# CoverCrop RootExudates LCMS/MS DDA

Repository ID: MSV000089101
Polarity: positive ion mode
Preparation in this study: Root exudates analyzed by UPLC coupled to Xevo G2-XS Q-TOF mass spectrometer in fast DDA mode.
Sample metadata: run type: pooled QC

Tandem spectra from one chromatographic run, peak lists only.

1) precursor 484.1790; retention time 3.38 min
big peaks, above 50% of base peak: 145.0504, 141.0222
mid-size peaks, 15-50%: 163.0599, 159.0290, 141.0125, 127.0401, 85.0306
small peaks, below 15%: 351.1168, 344.6786, 311.0248, 308.1790, 227.1790, 221.1419, 195.1249, 142.0200, 140.0028, 131.0486, 127.0453, 115.0380, 99.0487, 97.0298, 85.0241

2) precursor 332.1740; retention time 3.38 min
big peaks, above 50% of base peak: 100.1157
mid-size peaks, 15-50%: 315.1707, 315.1566, 314.2234, 314.2087, 286.1477, 278.1194, 251.1368, 246.1802, 234.1555, 233.0986, 232.1031, 178.0880, 176.0435, 165.0455, 160.0689, 157.0521, 148.0788, 147.0232, 141.1594, 133.0272, 127.0329

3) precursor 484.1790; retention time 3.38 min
big peaks, above 50% of base peak: 145.0500, 141.0186
mid-size peaks, 15-50%: 163.0692, 159.0278, 141.0274, 127.0443, 97.0276, 85.0312
small peaks, below 15%: 356.1271, 324.1551, 270.1488, 263.1479, 255.0962, 229.1109, 213.1230, 206.0849, 204.1100, 163.0555, 146.0506, 127.0374, 126.1223, 95.0161

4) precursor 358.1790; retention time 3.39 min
big peaks, above 50% of base peak: 103.0390
mid-size peaks, 15-50%: 313.2196, 278.1805, 213.0121, 210.1517, 196.1313, 133.0857, 89.0652, 89.0599, 87.0472
small peaks, below 15%: 358.1805, 317.0979, 278.1948, 176.0721, 175.0956, 164.1129, 156.1408, 126.0634, 125.0755, 121.0895, 112.1169, 104.0417

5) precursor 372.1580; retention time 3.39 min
big peaks, above 50% of base peak: 103.0397
mid-size peaks, 15-50%: 114.0851
small peaks, below 15%: 355.2234, 326.1578, 274.1040, 263.1000, 228.1559, 227.1763, 209.0963, 207.1294, 205.1414, 197.1277, 190.1018, 147.0596, 145.0535, 127.0849, 114.0926, 103.0699, 99.0459, 94.1046, 89.0632, 87.0429

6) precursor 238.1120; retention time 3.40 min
big peaks, above 50% of base peak: 220.1328, 192.1397
mid-size peaks, 15-50%: 180.1014, 174.1287, 137.0897, 137.0820, 136.0754
small peaks, below 15%: 202.1225, 181.0730, 165.0694, 162.0933, 160.1090, 145.0936, 137.0632, 133.1011, 131.0751, 130.0621, 117.0697, 110.0294, 108.0859, 106.0739, 93.0737

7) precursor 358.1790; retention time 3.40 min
big peaks, above 50% of base peak: 103.0400
mid-size peaks, 15-50%: 133.0820, 89.0602, 87.0434
small peaks, below 15%: 358.1740, 340.2058, 296.1602, 278.1862, 259.1512, 246.1134, 210.1525, 196.1338, 151.0950, 147.0691, 145.0851, 144.0711, 141.0955, 133.0909, 131.0696, 114.0582, 114.0515, 112.1102

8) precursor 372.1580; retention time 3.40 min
big peaks, above 50% of base peak: 103.0406
mid-size peaks, 15-50%: 295.1523, 227.1779
small peaks, below 15%: 343.1959, 337.1001, 297.1822, 290.1216, 266.2914, 255.1600, 228.1770, 195.0419, 184.0847, 181.0645, 175.0560, 162.1002, 155.0800, 144.1068, 132.1035, 129.0724, 111.0499, 104.0378, 102.0545

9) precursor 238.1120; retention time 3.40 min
big peaks, above 50% of base peak: 192.1393
mid-size peaks, 15-50%: 220.1348, 137.0867, 136.0798
small peaks, below 15%: 221.1670, 202.1326, 193.1406, 181.0645, 180.1040, 174.1290, 163.0854, 162.0915, 148.0813, 137.0747, 135.0819, 133.1039, 108.0811, 105.0747, 95.0939, 95.0518, 93.0723, 79.0588

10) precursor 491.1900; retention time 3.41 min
big peaks, above 50% of base peak: 307.1404, 277.1776, 276.1719, 276.1562, 157.1178
mid-size peaks, 15-50%: 491.1852, 474.1047, 473.1780, 446.2038, 413.1910, 347.1076, 334.1355, 333.0195, 277.1627, 258.1241, 234.1307, 197.0482, 187.0594, 157.1068, 120.0825, 116.0697, 115.0864

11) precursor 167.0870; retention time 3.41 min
big peaks, above 50% of base peak: 84.9643, 84.9586
mid-size peaks, 15-50%: 139.0548, 108.0844, 97.0395, 79.0554
small peaks, below 15%: 153.0444, 152.0674, 152.0614, 149.0630, 140.0623, 124.0896, 123.0449, 122.0585, 121.0771, 121.0297, 106.0715, 106.0662, 97.0567, 91.0584, 79.0471, 55.0547

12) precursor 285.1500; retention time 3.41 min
big peaks, above 50% of base peak: 193.1355
mid-size peaks, 15-50%: 165.1395
small peaks, below 15%: 268.1060, 240.1144, 226.1828, 223.0745, 222.1213, 213.0081, 207.1169, 204.0667, 190.0201, 186.0475, 185.0895, 158.1084, 151.0846, 131.0846, 123.0492, 122.0603, 121.0369, 117.0621, 112.0784, 109.0815
